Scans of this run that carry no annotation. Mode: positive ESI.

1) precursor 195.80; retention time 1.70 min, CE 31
70.19 : 21
89.05 : 248
107.12 : 32
133.11 : 252
137.31 : 22
138.19 : 53
149.14 : 36
150.11 : 36
151.02 : 128
152.09 : 23
154.20 : 33
163.93 : 1000
167.15 : 48
168.23 : 28
177.06 : 218
178.03 : 210
179.01 : 41

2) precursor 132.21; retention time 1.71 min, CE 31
86.14 : 1000

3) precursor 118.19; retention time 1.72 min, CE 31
72.13 : 1000
100.07 : 28

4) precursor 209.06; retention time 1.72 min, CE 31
192.18 : 1000

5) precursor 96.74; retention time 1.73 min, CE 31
55.13 : 936
68.14 : 120
69.13 : 1000
78.98 : 619

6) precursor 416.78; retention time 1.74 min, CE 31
146.18 : 25
192.10 : 233
209.07 : 1000

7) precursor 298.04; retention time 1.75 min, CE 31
152.12 : 1000

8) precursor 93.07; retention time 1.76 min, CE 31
57.14 : 151
75.12 : 1000

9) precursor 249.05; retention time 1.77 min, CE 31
120.08 : 216
144.11 : 311
161.04 : 252
189.10 : 26
203.12 : 89
207.15 : 252
231.00 : 1000

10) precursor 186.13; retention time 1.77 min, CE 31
77.16 : 32
83.06 : 21
95.08 : 45
97.22 : 31
104.12 : 48
107.06 : 23
109.34 : 51
110.12 : 535
111.20 : 53
120.01 : 56
123.12 : 247
125.20 : 50
126.08 : 71
127.12 : 35
129.16 : 37
138.21 : 57
139.19 : 145
140.12 : 126
141.09 : 40
142.33 : 31
143.17 : 97
149.15 : 98
150.27 : 37
151.20 : 121
153.18 : 49
154.14 : 30
157.09 : 228
158.12 : 236
167.10 : 979
168.24 : 523
169.04 : 1000
170.10 : 349

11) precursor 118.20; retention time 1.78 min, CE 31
72.10 : 1000
100.17 : 22

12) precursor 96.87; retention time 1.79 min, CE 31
55.16 : 422
67.15 : 81
68.15 : 84
69.21 : 960
79.09 : 1000
97.02 : 24

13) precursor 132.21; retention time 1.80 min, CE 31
86.26 : 1000
114.08 : 21

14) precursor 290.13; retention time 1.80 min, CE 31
171.16 : 30
272.14 : 1000

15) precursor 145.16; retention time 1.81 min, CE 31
85.13 : 1000
86.16 : 83
98.21 : 38
99.09 : 134
103.18 : 48
127.02 : 921

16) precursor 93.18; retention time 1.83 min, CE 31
57.15 : 129
75.06 : 1000

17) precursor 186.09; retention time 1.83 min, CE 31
110.08 : 90
123.12 : 31
134.04 : 1000
135.07 : 57
139.10 : 27
151.16 : 20
157.12 : 38
167.08 : 154
168.24 : 111
169.08 : 133
170.11 : 85

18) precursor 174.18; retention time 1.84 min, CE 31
127.18 : 239
128.16 : 1000
157.18 : 36

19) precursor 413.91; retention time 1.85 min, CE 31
130.14 : 23
137.08 : 148
200.08 : 87
218.08 : 41
224.10 : 167
242.09 : 277
260.01 : 355
277.91 : 1000

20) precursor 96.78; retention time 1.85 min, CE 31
55.19 : 196
69.24 : 1000
78.97 : 681

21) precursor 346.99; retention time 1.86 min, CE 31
128.20 : 49
174.25 : 1000

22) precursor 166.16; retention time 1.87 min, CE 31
120.25 : 1000
149.02 : 26

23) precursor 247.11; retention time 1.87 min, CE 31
72.14 : 129
118.07 : 1000
184.13 : 49
229.10 : 69
230.10 : 313

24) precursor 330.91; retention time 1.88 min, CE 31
120.20 : 64
166.17 : 1000

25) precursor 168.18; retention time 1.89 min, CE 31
120.21 : 166
121.12 : 1000
122.18 : 42
150.10 : 37

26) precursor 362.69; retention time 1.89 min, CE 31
166.20 : 28
197.20 : 24
315.99 : 32
344.14 : 1000
345.10 : 92

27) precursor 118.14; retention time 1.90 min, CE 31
72.08 : 1000
100.08 : 27

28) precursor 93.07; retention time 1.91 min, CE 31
57.17 : 99
75.12 : 1000

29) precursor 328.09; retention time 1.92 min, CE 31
310.15 : 1000

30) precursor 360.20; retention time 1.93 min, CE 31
124.08 : 39
180.12 : 48
198.05 : 1000

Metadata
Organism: Rattus norvegicus
Mass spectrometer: Thermo Q Exactive Orbitrap
Study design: Study of cerebral metabolite pools in rat brain after acute cocaine injection and after withdrawal following repeated cocaine, compared with controls.
Material: brain tissue
Method: positive mode, reversed phase C18-PFP
Run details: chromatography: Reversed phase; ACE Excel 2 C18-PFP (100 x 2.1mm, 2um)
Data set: Cocaine administration and withdrawal
